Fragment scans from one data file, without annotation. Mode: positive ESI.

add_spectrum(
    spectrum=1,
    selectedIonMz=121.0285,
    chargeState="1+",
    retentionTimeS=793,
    masses=[65.0579, 67.0485, 93.0542, 94.0612],
    heights=[100, 6, 17, 14]
)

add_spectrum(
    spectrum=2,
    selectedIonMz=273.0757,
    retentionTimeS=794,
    masses=[69.0898, 70.0833, 71.0682, 71.0885, 86.1157, 87.1223, 110.0928, 159.1196, 164.8942, 167.9956, 168.8845, 173.9868, 176.9856, 184.0463, 185.0955, 196.0575, 224.0799, 228.1213],
    heights=[37, 56, 44, 49, 57, 34, 53, 51, 100, 24, 37, 48, 42, 29, 35, 25, 50, 51]
)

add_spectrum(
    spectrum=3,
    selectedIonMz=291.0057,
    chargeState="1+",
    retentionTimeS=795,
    masses=[89.0623, 143.9903, 144.1211, 145.0901, 160.9912, 176.0031, 176.9855, 178.0207, 179.0513, 188.0030, 192.9807, 193.9837, 201.0105, 203.9967, 206.0117, 215.9961, 222.0034, 231.9924],
    heights=[17, 6, 6, 8, 8, 15, 100, 6, 8, 16, 23, 6, 6, 64, 10, 8, 6, 92]
)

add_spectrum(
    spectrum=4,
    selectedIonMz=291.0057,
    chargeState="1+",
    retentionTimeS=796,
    masses=[60.0728, 87.1196, 89.0603, 116.0374, 143.9867, 159.0997, 160.9931, 176.0040, 176.9864, 177.1457, 188.0013, 192.9798, 194.9951, 203.9969, 206.0127, 218.1004, 231.9929, 249.9995],
    heights=[9, 13, 11, 13, 11, 9, 15, 8, 100, 11, 37, 28, 9, 52, 22, 9, 96, 16]
)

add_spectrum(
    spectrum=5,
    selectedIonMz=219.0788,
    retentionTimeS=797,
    masses=[44.9952, 55.0350, 56.9823, 58.0838, 70.0847, 73.0300, 74.0437, 81.9806, 82.0865, 83.0927, 84.0628, 91.0735, 99.0465, 101.0118, 113.0637, 116.0357, 116.0749, 130.0458],
    heights=[12, 12, 16, 31, 10, 12, 22, 10, 12, 7, 7, 7, 30, 11, 8, 8, 100, 7]
)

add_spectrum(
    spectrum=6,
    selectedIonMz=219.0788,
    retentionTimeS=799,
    masses=[41.0548, 43.0702, 56.0685, 58.0841, 59.0140, 70.0842, 73.0300, 85.9792, 86.1155, 99.0469, 116.0740, 120.1041, 130.0737, 135.0343, 140.0374, 147.0673, 158.0632, 177.1212],
    heights=[15, 14, 24, 61, 13, 21, 18, 9, 15, 97, 100, 10, 11, 11, 12, 17, 18, 13]
)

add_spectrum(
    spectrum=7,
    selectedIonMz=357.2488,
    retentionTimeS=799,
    masses=[70.0847, 72.1003, 86.1170, 127.1090, 129.1253, 155.1042, 158.1153, 175.1413, 244.1886, 245.1475, 332.1790, 349.2026],
    heights=[100, 8, 11, 8, 4, 23, 5, 7, 2, 7, 4, 6]
)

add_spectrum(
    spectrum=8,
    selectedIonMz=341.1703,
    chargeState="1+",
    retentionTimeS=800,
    masses=[41.0545, 43.0342, 70.0842, 85.0482, 85.0702, 86.1179, 129.1237, 136.0987, 139.0694, 155.0244, 162.0772, 180.0889, 182.0865, 186.1230, 210.0652, 264.1087, 275.0703, 297.1504],
    heights=[11, 10, 19, 44, 14, 8, 12, 84, 9, 12, 26, 24, 10, 8, 13, 100, 11, 8]
)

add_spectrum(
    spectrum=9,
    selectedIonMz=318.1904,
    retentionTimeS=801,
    masses=[43.0337, 70.0854, 83.1045, 84.0653, 85.0497, 86.0529, 86.1183, 111.0992, 139.0966, 157.1072, 205.0748, 213.1343, 218.1017, 241.1291, 245.1587, 254.1606, 265.1933, 300.1661],
    heights=[9, 35, 16, 12, 15, 9, 15, 10, 100, 30, 12, 11, 9, 55, 10, 11, 11, 16]
)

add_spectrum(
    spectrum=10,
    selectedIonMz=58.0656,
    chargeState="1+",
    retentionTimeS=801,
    masses=[41.0560, 42.0505, 43.0589],
    heights=[21, 100, 39]
)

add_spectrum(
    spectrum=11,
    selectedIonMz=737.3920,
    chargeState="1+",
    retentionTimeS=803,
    masses=[380.0810, 433.2121, 527.2963, 537.7794, 538.7788, 544.7399, 546.2607, 547.2653, 550.2691, 553.7571, 556.7560, 563.2892, 581.3118, 617.2521, 677.3686, 678.3497, 719.3848, 737.3976],
    heights=[5, 6, 6, 3, 4, 3, 7, 5, 7, 11, 7, 8, 5, 4, 5, 4, 11, 100]
)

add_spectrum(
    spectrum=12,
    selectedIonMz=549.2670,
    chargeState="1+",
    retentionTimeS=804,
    masses=[157.1303, 179.1128, 197.1219, 294.1371, 470.7306, 471.2351, 504.2612, 518.7672, 519.2668, 519.7643, 520.2581, 531.7628, 538.7809, 539.2776, 539.7809, 540.2723, 540.7705, 541.2765],
    heights=[10, 22, 7, 6, 13, 9, 6, 36, 43, 11, 8, 10, 8, 6, 36, 100, 61, 16]
)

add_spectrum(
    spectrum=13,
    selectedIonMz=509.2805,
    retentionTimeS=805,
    masses=[110.0935, 115.1079, 185.1510, 197.1248, 208.0950, 225.1204, 296.1590, 297.1605, 350.2058, 381.2435, 382.2423, 409.2399, 410.2353, 426.2637, 427.2614, 492.3080, 500.2800, 500.7741],
    heights=[12, 7, 6, 6, 11, 72, 100, 10, 8, 26, 6, 46, 6, 35, 8, 6, 6, 7]
)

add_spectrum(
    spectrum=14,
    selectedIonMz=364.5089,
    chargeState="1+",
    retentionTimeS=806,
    masses=[60.0629, 60.0730, 70.0844, 86.1166, 110.0935, 112.1084, 122.0937, 158.1154, 175.1417, 178.0823, 195.1093, 209.1248, 225.1217, 254.1471, 259.1388, 272.1594, 309.6779, 335.1807],
    heights=[78, 37, 86, 27, 100, 28, 24, 18, 49, 19, 22, 21, 18, 30, 24, 23, 23, 18]
)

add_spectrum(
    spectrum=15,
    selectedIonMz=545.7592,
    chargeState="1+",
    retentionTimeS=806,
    masses=[175.1425, 272.1570, 353.1948, 386.1989, 410.2127, 410.7112, 444.7229, 500.7523, 501.2517, 515.7545, 516.2568, 528.2574, 528.7534, 530.7701, 531.2632, 536.7679, 537.2630, 537.7625],
    heights=[31, 23, 9, 45, 32, 13, 15, 12, 11, 54, 48, 18, 22, 15, 12, 64, 100, 30]
)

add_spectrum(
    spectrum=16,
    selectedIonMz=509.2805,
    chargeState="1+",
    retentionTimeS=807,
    masses=[70.0839, 110.0940, 115.1052, 148.1095, 158.1121, 208.0930, 225.1207, 296.1581, 297.1651, 350.2038, 364.1953, 381.2465, 409.2381, 410.2340, 426.2635, 471.2151, 500.7323, 509.2812],
    heights=[11, 6, 6, 7, 6, 11, 61, 100, 10, 10, 6, 11, 59, 8, 54, 10, 7, 18]
)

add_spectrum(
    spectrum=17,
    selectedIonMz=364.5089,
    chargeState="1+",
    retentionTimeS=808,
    masses=[60.0632, 60.0726, 70.0846, 86.1175, 110.0928, 112.1089, 167.1153, 175.1418, 178.0848, 179.1163, 195.1086, 225.1209, 254.1451, 259.1347, 272.1582, 274.1377, 298.1712, 309.6802],
    heights=[27, 15, 70, 16, 100, 22, 20, 32, 13, 14, 20, 12, 15, 11, 34, 11, 11, 15]
)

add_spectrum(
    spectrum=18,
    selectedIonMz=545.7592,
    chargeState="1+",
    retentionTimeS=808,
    masses=[70.0853, 157.1294, 175.1393, 272.1589, 320.6706, 386.1977, 410.2138, 423.2223, 429.7103, 444.7217, 467.7147, 515.7574, 516.2565, 530.7685, 531.2690, 536.7669, 537.2643, 537.7664],
    heights=[16, 27, 21, 38, 17, 27, 29, 18, 19, 24, 16, 89, 41, 15, 15, 98, 100, 34]
)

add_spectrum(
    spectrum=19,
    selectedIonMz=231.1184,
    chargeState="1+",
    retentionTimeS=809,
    masses=[56.9600, 70.0824, 84.9792, 84.9913, 85.0840, 87.0082, 92.0719, 99.1017, 126.9010, 143.0907, 146.0847, 156.9118, 157.0290, 157.0940, 186.0843, 203.1008, 203.1703, 204.1282],
    heights=[21, 24, 42, 32, 100, 78, 23, 72, 93, 42, 64, 51, 60, 33, 56, 23, 21, 32]
)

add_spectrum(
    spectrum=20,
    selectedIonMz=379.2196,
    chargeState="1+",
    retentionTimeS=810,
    masses=[44.0649, 60.0639, 70.0840, 74.0804, 84.0629, 86.1170, 87.1187, 90.0763, 112.1080, 131.1393, 138.0759, 175.1415, 197.1523, 208.1180, 239.1368, 272.1601, 313.6934, 338.1862],
    heights=[5, 5, 7, 10, 6, 100, 5, 5, 13, 13, 5, 12, 14, 5, 5, 6, 10, 5]
)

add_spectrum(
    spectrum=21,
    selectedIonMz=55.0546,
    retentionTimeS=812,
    masses=[53.9397, 53.9600, 54.0208, 54.9379, 54.9466],
    heights=[81, 4, 4, 41, 100]
)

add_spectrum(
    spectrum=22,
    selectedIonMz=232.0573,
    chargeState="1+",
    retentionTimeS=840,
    masses=[52.9997, 65.9622, 116.0318, 121.0820, 143.0251, 144.0555, 146.0589, 159.0902, 168.0410, 168.8600, 170.0422, 171.9824, 172.9866, 176.0154, 199.9796, 214.0357, 219.0222, 223.7942],
    heights=[11, 15, 22, 4, 26, 49, 75, 14, 36, 18, 100, 28, 38, 40, 69, 8, 34, 24]
)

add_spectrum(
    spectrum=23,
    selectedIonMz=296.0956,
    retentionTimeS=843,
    masses=[56.9659, 120.0811, 128.0483, 146.0589, 146.0955, 184.0048, 194.0724, 195.0870, 233.0315, 237.0545, 249.0080, 250.0078, 251.0189, 251.0369, 252.0241, 252.0703, 253.0244, 296.0959],
    heights=[8, 13, 7, 16, 5, 18, 6, 26, 4, 6, 5, 100, 7, 4, 62, 5, 6, 55]
)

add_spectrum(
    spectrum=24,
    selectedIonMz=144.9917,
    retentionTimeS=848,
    masses=[40.9692, 51.9409, 55.9339, 57.9353, 58.0732, 68.9417, 68.9642, 71.9287, 72.9365, 81.9632, 84.9469, 84.9599, 88.9309, 98.9868, 113.9848, 117.0587, 128.0011, 128.0467],
    heights=[25, 24, 14, 18, 19, 22, 16, 33, 64, 22, 44, 100, 15, 41, 15, 13, 15, 20]
)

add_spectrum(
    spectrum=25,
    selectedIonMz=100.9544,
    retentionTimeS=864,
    masses=[44.0499, 55.0537, 55.9347, 56.0570, 56.9426, 72.9373],
    heights=[11, 3, 27, 4, 5, 100]
)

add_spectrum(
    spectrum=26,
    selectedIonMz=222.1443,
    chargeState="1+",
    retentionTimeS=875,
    masses=[55.9357, 59.0730, 68.0514, 107.0728, 120.9720, 134.0955, 135.0411, 135.1024, 137.0160, 162.0810, 164.0678, 165.0090, 175.9825, 179.0934, 180.1004, 190.0601, 217.0656, 222.1471],
    heights=[19, 8, 12, 39, 13, 22, 19, 18, 27, 14, 30, 7, 14, 71, 35, 38, 17, 100]
)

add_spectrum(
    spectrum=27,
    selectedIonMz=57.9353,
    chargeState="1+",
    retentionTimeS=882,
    masses=[40.7995, 42.0342, 43.0419, 57.9349],
    heights=[2, 37, 17, 100]
)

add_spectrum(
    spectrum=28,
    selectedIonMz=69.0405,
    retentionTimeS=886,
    masses=[41.0391, 41.0630, 41.2900, 42.0340, 50.5188, 54.0341],
    heights=[100, 3, 6, 21, 3, 13]
)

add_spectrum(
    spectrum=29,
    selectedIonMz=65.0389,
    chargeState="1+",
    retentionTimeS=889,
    masses=[63.0214],
    heights=[100]
)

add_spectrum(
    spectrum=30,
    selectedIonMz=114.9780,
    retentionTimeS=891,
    masses=[45.0171, 55.9345, 56.9429, 56.9651, 57.9354, 58.9430, 58.9542, 59.9308, 69.9342, 70.9417, 70.9566, 72.9373, 73.0636, 73.9337, 84.9374, 86.9385, 88.9538, 89.0365],
    heights=[13, 61, 100, 48, 17, 9, 13, 10, 46, 17, 6, 54, 5, 15, 11, 5, 4, 4]
)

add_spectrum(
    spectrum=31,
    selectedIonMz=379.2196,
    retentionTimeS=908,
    masses=[70.0641, 84.0437, 86.0964, 111.0767, 131.0676, 131.1173, 141.0654, 158.0915, 175.1162, 197.1284, 205.0397, 225.1227, 242.0392, 272.1333, 289.1608, 304.1718, 314.1673, 336.1625],
    heights=[3, 3, 100, 3, 3, 24, 4, 3, 10, 5, 4, 4, 3, 10, 17, 4, 4, 4]
)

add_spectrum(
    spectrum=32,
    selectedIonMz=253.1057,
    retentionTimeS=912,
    masses=[57.0706, 67.0522, 70.0665, 72.0823, 86.0982, 92.0481, 94.0642, 108.0441, 135.9813, 153.9937, 156.0142, 162.0923, 179.0026, 189.1010, 192.1079, 207.1085, 221.0748, 253.1017],
    heights=[14, 11, 100, 13, 11, 43, 10, 21, 16, 14, 11, 15, 12, 24, 12, 15, 18, 14]
)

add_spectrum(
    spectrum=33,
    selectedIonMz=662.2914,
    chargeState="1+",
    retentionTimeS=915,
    masses=[173.0911, 189.0954, 233.0694, 253.0941, 257.1611, 274.1166, 291.0949, 310.0750, 376.1494, 445.1793, 461.2279, 473.1701, 530.1937, 548.1030, 583.0921, 599.1024, 632.5601, 662.2843],
    heights=[34, 24, 25, 18, 29, 16, 32, 15, 21, 73, 19, 32, 53, 18, 23, 17, 37, 100]
)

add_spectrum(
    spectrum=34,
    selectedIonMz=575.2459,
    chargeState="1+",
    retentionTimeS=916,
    masses=[102.0530, 110.0707, 136.0749, 142.9516, 156.0770, 172.1499, 246.0743, 257.1046, 319.1412, 329.0544, 414.9261, 425.1043, 428.2152, 450.9641, 506.5844, 535.0645, 551.7314, 575.2456],
    heights=[16, 17, 16, 8, 72, 13, 10, 10, 32, 16, 11, 18, 23, 17, 11, 9, 38, 100]
)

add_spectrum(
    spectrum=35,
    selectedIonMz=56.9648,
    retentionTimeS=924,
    masses=[42.0336, 56.9655],
    heights=[20, 100]
)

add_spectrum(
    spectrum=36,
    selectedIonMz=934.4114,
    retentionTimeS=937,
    masses=[325.1458, 347.1133, 474.1884, 474.2358, 603.4265, 612.5242, 675.3094, 766.7598, 805.5801, 837.6720, 849.2310, 869.9438, 892.1662, 894.2001, 918.4230, 926.4328, 934.4106],
    heights=[11, 12, 32, 5, 4, 5, 6, 19, 2, 35, 8, 17, 16, 44, 8, 10, 100]
)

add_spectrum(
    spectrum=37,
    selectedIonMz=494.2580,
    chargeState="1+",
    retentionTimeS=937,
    masses=[86.0953, 129.1011, 171.1478, 275.1215, 331.1504, 348.1937, 361.2194, 389.2109, 403.2041, 404.9218, 407.2168, 423.1763, 453.3351, 462.1593, 471.1374, 479.6616, 480.1667, 494.2567],
    heights=[5, 3, 4, 4, 5, 8, 17, 7, 4, 6, 9, 4, 4, 7, 4, 24, 12, 100]
)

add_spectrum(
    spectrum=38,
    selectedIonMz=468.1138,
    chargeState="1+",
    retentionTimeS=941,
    masses=[84.0798, 87.0980, 148.0509, 176.0781, 195.0077, 293.0943, 316.1584, 344.1541, 353.1650, 383.6648, 388.1519, 389.1533, 401.6740, 423.2008, 423.6976, 459.1841, 459.6931, 468.1094],
    heights=[10, 10, 8, 12, 12, 12, 7, 8, 7, 12, 100, 9, 7, 20, 12, 12, 8, 14]
)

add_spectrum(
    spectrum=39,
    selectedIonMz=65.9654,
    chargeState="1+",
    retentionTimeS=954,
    masses=[40.0180, 40.0254, 49.9424, 51.9396, 65.9657],
    heights=[30, 28, 4, 13, 100]
)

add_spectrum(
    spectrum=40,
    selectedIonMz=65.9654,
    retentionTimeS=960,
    masses=[65.0382, 65.9433, 65.9659],
    heights=[19, 9, 100]
)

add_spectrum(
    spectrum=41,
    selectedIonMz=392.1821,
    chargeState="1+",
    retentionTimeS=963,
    masses=[112.0511, 113.0537, 114.0663, 116.0143, 167.0676, 182.0850, 199.0200, 209.1006, 216.0756, 223.0270, 230.0759, 236.0323, 259.0408, 280.1270, 292.0363, 312.1232, 366.1925, 376.7692],
    heights=[20, 5, 100, 6, 6, 5, 6, 12, 9, 9, 5, 8, 5, 8, 7, 5, 12, 11]
)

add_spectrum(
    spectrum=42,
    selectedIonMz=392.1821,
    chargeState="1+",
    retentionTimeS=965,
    masses=[110.0679, 112.0503, 114.0667, 123.1164, 129.1011, 153.0874, 159.9574, 197.1631, 215.0442, 215.1256, 227.0962, 227.1737, 256.2570, 284.0609, 291.0922, 310.1929, 314.1153, 375.1577],
    heights=[12, 16, 100, 18, 9, 8, 10, 8, 11, 13, 8, 9, 7, 9, 13, 11, 16, 8]
)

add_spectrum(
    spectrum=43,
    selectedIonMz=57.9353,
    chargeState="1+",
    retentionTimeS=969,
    masses=[42.0342, 43.0423, 44.2947, 55.4331, 57.9351],
    heights=[34, 43, 2, 4, 100]
)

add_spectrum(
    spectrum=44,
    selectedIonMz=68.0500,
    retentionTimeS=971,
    masses=[40.0182, 40.0415, 40.9871, 68.0488],
    heights=[61, 5, 24, 100]
)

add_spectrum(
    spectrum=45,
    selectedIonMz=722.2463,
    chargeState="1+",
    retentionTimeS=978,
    masses=[110.0681, 120.0632, 213.0853, 301.1243, 380.1369, 398.1563, 426.1412, 479.0915, 542.8802, 589.2051, 601.0121, 603.1398, 616.0557, 656.3586, 670.6556, 705.3826, 718.9832, 722.2411],
    heights=[9, 8, 8, 9, 8, 9, 12, 5, 5, 13, 2, 9, 5, 2, 5, 3, 3, 100]
)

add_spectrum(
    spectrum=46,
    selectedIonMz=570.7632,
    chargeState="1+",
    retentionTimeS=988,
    masses=[72.0802, 85.0269, 120.0800, 136.0605, 138.0681, 141.0668, 187.0717, 219.1480, 247.1451, 263.1457, 284.2650, 313.1476, 334.1404, 370.1298, 460.2130, 463.2178, 534.8862, 565.9407],
    heights=[22, 22, 100, 23, 16, 38, 52, 27, 23, 18, 31, 19, 67, 19, 18, 16, 22, 20]
)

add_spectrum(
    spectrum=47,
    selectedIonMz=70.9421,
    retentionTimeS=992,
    masses=[41.0390, 42.0353, 43.0171, 43.0542, 53.9410, 55.9338, 56.2025, 70.9421],
    heights=[100, 52, 4, 77, 13, 12, 20, 15]
)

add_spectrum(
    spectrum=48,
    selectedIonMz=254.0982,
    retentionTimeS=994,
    masses=[70.0651, 106.0043, 108.0461, 130.0852, 139.1098, 146.9887, 147.9631, 156.0155, 164.0691, 173.9633, 174.9600, 181.0190, 184.8621, 188.9956, 193.9770, 204.0347, 207.9940, 219.9470],
    heights=[16, 15, 100, 20, 22, 21, 13, 62, 9, 8, 8, 12, 13, 46, 21, 48, 27, 9]
)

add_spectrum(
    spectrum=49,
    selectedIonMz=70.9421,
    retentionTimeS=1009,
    masses=[40.0270, 41.0392, 42.0340, 43.0542, 53.0387, 70.9421],
    heights=[49, 100, 78, 82, 11, 20]
)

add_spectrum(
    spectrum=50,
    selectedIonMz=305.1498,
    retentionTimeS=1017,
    masses=[81.0691, 84.0454, 102.0552, 110.0959, 131.0153, 158.0590, 160.0762, 162.0250, 164.8687, 185.0687, 201.1005, 202.1060, 231.0744, 232.0012, 247.1041, 273.1210, 287.1407, 305.1523],
    heights=[13, 16, 51, 13, 13, 24, 19, 12, 13, 53, 100, 14, 39, 15, 42, 17, 40, 55]
)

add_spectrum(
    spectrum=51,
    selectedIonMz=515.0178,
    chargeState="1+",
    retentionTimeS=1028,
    masses=[70.0653, 117.0720, 256.0139, 257.0172, 258.0112, 259.0202, 260.0085, 330.2082, 359.8629, 447.9235, 487.3159],
    heights=[3, 2, 22, 7, 100, 7, 27, 4, 2, 3, 4]
)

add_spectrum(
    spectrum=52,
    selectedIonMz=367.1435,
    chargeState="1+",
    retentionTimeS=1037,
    masses=[70.0649, 71.0476, 96.9939, 102.0493, 105.0339, 115.0066, 120.0829, 129.0201, 129.1008, 130.0676, 131.0401, 159.0889, 173.0489, 173.0884, 213.0697, 231.0872, 280.0147, 367.1391],
    heights=[14, 12, 14, 11, 12, 37, 14, 18, 12, 16, 11, 17, 100, 19, 14, 30, 17, 41]
)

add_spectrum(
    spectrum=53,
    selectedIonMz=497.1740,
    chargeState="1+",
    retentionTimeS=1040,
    masses=[70.0646, 110.0688, 130.0855, 151.9825, 175.1078, 195.0234, 213.1214, 229.1523, 241.0297, 251.0125, 257.1481, 269.1121, 275.1546, 344.1732, 380.0887, 398.1021, 464.2308, 497.1783],
    heights=[28, 29, 43, 17, 28, 27, 25, 50, 100, 23, 33, 23, 20, 21, 27, 32, 26, 30]
)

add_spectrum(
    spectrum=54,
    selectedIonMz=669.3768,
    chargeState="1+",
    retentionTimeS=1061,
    masses=[95.0583, 110.0711, 223.1541, 252.1508, 261.1195, 296.1342, 297.1364, 382.2256, 409.2177, 410.2196, 466.2461, 467.2443, 511.3038, 552.3350, 579.3297, 580.3271, 651.3525, 669.3744],
    heights=[1, 5, 2, 2, 1, 11, 5, 1, 4, 9, 2, 5, 4, 3, 2, 16, 3, 100]
)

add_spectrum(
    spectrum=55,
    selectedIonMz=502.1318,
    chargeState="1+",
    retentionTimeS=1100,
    masses=[87.0536, 101.0697, 133.0711, 197.0984, 241.0405, 243.1332, 245.0010, 288.1979, 300.1122, 317.1152, 318.1176, 349.0832, 374.7319, 393.1681, 407.0001, 452.0931, 470.1064, 489.7437],
    heights=[13, 8, 12, 8, 9, 13, 9, 11, 15, 19, 100, 30, 13, 9, 8, 43, 9, 15]
)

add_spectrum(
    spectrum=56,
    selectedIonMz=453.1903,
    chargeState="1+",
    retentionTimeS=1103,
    masses=[110.0715, 120.0793, 133.0285, 136.0744, 159.0932, 166.0585, 175.1068, 250.1213, 277.1089, 291.0517, 296.1495, 306.1170, 307.1238, 324.1418, 325.1484, 330.0898, 417.2671, 435.1726],
    heights=[13, 10, 12, 8, 11, 12, 9, 8, 8, 9, 21, 100, 11, 42, 10, 9, 12, 56]
)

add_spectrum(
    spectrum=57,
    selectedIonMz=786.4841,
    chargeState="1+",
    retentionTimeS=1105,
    masses=[300.1137, 317.0785, 351.1771, 374.1149, 589.2548, 671.2946, 671.8070, 682.2094, 713.1324, 750.8977, 756.3017, 757.3881, 764.3096, 765.3208, 766.3057, 767.1901, 767.3005, 786.4810],
    heights=[12, 28, 11, 15, 19, 12, 11, 15, 14, 10, 18, 9, 15, 20, 100, 9, 16, 55]
)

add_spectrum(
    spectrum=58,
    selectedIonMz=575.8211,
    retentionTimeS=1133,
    masses=[72.0824, 84.0777, 85.0266, 100.1103, 159.1348, 194.1160, 201.0982, 201.1204, 223.1151, 295.1777, 323.1695, 360.1898, 368.1314, 397.9866, 558.3221, 566.5836, 567.8018, 575.8190],
    heights=[17, 11, 31, 18, 12, 19, 15, 19, 12, 23, 32, 20, 17, 14, 14, 13, 20, 100]
)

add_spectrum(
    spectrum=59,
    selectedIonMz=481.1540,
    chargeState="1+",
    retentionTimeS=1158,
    masses=[115.0859, 120.0787, 141.0626, 207.1068, 234.1026, 235.0254, 237.0586, 238.0970, 247.1244, 263.0545, 265.0605, 271.9683, 307.0655, 355.0276, 383.2205, 396.1360, 418.1580, 440.1269],
    heights=[12, 10, 5, 7, 6, 7, 7, 7, 8, 18, 60, 6, 7, 6, 6, 100, 5, 25]
)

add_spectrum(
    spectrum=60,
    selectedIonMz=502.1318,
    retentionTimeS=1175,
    masses=[159.1144, 162.0543, 166.8666, 195.0848, 245.1229, 260.0552, 283.1283, 287.1006, 305.1112, 307.0749, 316.1259, 317.1109, 318.1200, 333.0836, 349.0773, 351.0973, 434.0841, 452.0906],
    heights=[17, 14, 14, 17, 16, 17, 15, 20, 14, 13, 23, 29, 100, 14, 14, 35, 15, 37]
)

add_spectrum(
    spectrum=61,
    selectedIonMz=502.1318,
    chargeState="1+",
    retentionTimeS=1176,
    masses=[119.9908, 171.0430, 173.1302, 202.1226, 235.0673, 300.1071, 303.0810, 305.1147, 317.1088, 318.1204, 349.0855, 350.0654, 351.0995, 452.0904, 454.1589, 466.1150, 470.1008, 493.6596],
    heights=[38, 31, 25, 24, 24, 32, 35, 25, 40, 88, 61, 30, 46, 100, 24, 24, 34, 25]
)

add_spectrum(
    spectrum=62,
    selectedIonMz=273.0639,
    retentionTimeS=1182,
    masses=[43.0556, 80.9998, 84.9595, 90.9831, 96.9956, 99.0131, 102.0542, 103.0060, 114.9826, 125.0271, 125.9911, 164.8722, 165.0561, 165.8710, 168.8655, 189.0999, 209.0499, 215.0226],
    heights=[23, 20, 66, 14, 29, 14, 18, 25, 15, 100, 15, 53, 76, 37, 20, 21, 25, 16]
)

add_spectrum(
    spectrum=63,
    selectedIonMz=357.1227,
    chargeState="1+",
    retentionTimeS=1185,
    masses=[88.0372, 109.0627, 123.0120, 125.0256, 140.8721, 141.0221, 143.0347, 165.0586, 169.0140, 183.0685, 209.0469, 209.0846, 211.0962, 222.8024, 266.0208, 266.9751, 283.0134, 299.0752],
    heights=[8, 8, 9, 34, 8, 11, 12, 11, 15, 8, 26, 100, 22, 8, 9, 8, 11, 8]
)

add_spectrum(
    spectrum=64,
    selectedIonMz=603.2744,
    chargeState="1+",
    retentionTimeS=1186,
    masses=[70.0659, 121.0299, 175.0714, 211.0940, 299.0808, 339.1074, 357.1187, 386.1538, 397.0886, 397.1535, 427.2335, 428.1070, 429.1321, 475.4019, 480.7193, 539.1879, 555.7736, 594.1844],
    heights=[8, 7, 5, 10, 80, 20, 100, 5, 6, 10, 17, 4, 4, 14, 5, 4, 9, 11]
)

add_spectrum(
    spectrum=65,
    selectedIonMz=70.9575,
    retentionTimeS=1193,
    masses=[40.9698, 41.0404, 42.0428, 42.9831, 43.0549, 43.3316, 53.9394, 55.9348, 66.5625, 70.9575],
    heights=[11, 63, 50, 32, 54, 7, 40, 100, 2, 29]
)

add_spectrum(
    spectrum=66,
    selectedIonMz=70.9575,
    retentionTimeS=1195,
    masses=[40.9709, 41.0380, 42.0340, 43.0550, 43.0847, 53.0389, 53.9388, 55.9361, 68.0466],
    heights=[14, 38, 39, 100, 3, 29, 10, 49, 15]
)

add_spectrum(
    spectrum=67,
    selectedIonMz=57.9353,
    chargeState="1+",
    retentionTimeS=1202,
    masses=[42.0345, 43.0421, 43.3930, 43.9532, 55.9344, 56.0500, 57.9352],
    heights=[55, 7, 2, 7, 11, 5, 100]
)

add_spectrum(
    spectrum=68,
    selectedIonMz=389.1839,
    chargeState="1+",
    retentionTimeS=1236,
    masses=[70.0651, 81.0701, 84.0423, 86.0940, 97.0285, 121.0488, 125.0217, 129.0977, 153.0445, 158.0934, 213.0358, 213.0492, 240.0630, 251.0211, 317.1214, 345.1342, 347.1307, 386.1835],
    heights=[60, 87, 60, 50, 56, 77, 73, 100, 60, 55, 65, 52, 92, 56, 91, 74, 76, 92]
)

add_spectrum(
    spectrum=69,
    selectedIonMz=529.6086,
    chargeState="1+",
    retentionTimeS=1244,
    masses=[70.0656, 110.0706, 166.0585, 167.0929, 175.1174, 195.0863, 204.0750, 223.1551, 239.1121, 240.1142, 251.1523, 351.1985, 351.7072, 352.1947, 364.7171, 495.9187, 496.2636, 529.6034],
    heights=[32, 34, 28, 18, 22, 65, 12, 14, 100, 14, 16, 21, 27, 36, 15, 12, 16, 30]
)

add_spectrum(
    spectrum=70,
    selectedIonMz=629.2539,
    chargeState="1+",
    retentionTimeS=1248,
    masses=[217.9922, 324.1444, 341.0968, 367.1930, 399.1468, 407.1226, 440.1541, 464.1663, 470.1440, 496.2050, 555.2069, 562.4510, 565.2219, 566.2183, 585.2217, 609.2476, 621.3381, 629.2516],
    heights=[6, 6, 9, 6, 7, 5, 6, 8, 5, 5, 29, 7, 19, 6, 7, 5, 11, 100]
)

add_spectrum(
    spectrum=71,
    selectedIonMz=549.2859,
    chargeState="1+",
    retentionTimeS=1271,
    masses=[72.0798, 110.0681, 117.0984, 136.0745, 156.1231, 172.0714, 175.1168, 187.1396, 188.0723, 201.1193, 268.1134, 281.1620, 295.1936, 339.1764, 350.1712, 402.2146, 505.2908, 549.2826],
    heights=[2, 3, 2, 3, 3, 2, 2, 2, 2, 5, 3, 2, 3, 3, 3, 4, 14, 100]
)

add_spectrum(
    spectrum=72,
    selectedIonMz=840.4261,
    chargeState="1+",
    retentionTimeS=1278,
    masses=[244.1199, 264.1250, 349.2189, 349.2880, 349.8879, 534.1256, 535.2937, 664.3445, 708.1701, 719.2632, 727.3367, 751.3421, 757.7332, 768.9348, 822.4059, 827.3695, 840.4229],
    heights=[5, 4, 34, 1, 2, 5, 2, 3, 2, 13, 4, 1, 7, 2, 9, 3, 100]
)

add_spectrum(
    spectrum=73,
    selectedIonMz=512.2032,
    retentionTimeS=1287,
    masses=[116.0719, 130.0952, 136.0757, 155.0786, 185.8783, 186.1184, 253.0592, 282.1380, 284.1600, 335.2063, 337.1053, 428.7448, 466.1889, 473.2548, 474.9055, 484.2044, 494.2157, 512.2000],
    heights=[13, 10, 13, 16, 11, 14, 17, 19, 12, 17, 13, 25, 17, 11, 54, 13, 10, 100]
)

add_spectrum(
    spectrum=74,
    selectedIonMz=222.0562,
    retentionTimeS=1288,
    masses=[80.9405, 84.9603, 119.0851, 121.0293, 135.0407, 138.9756, 139.0523, 152.9583, 156.8844, 163.0369, 166.0652, 167.0496, 176.0703, 177.0834, 180.9128, 192.0533, 193.0479, 194.0591],
    heights=[15, 21, 12, 69, 14, 20, 56, 15, 16, 18, 63, 96, 76, 12, 15, 16, 11, 100]
)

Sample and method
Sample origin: Homo sapiens
Instrument: 6545 Q-TOF LC/MS
Study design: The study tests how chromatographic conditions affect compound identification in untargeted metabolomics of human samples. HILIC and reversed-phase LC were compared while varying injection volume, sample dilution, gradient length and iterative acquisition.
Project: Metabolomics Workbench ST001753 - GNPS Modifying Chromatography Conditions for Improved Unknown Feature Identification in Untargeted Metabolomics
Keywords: GNPS
Repository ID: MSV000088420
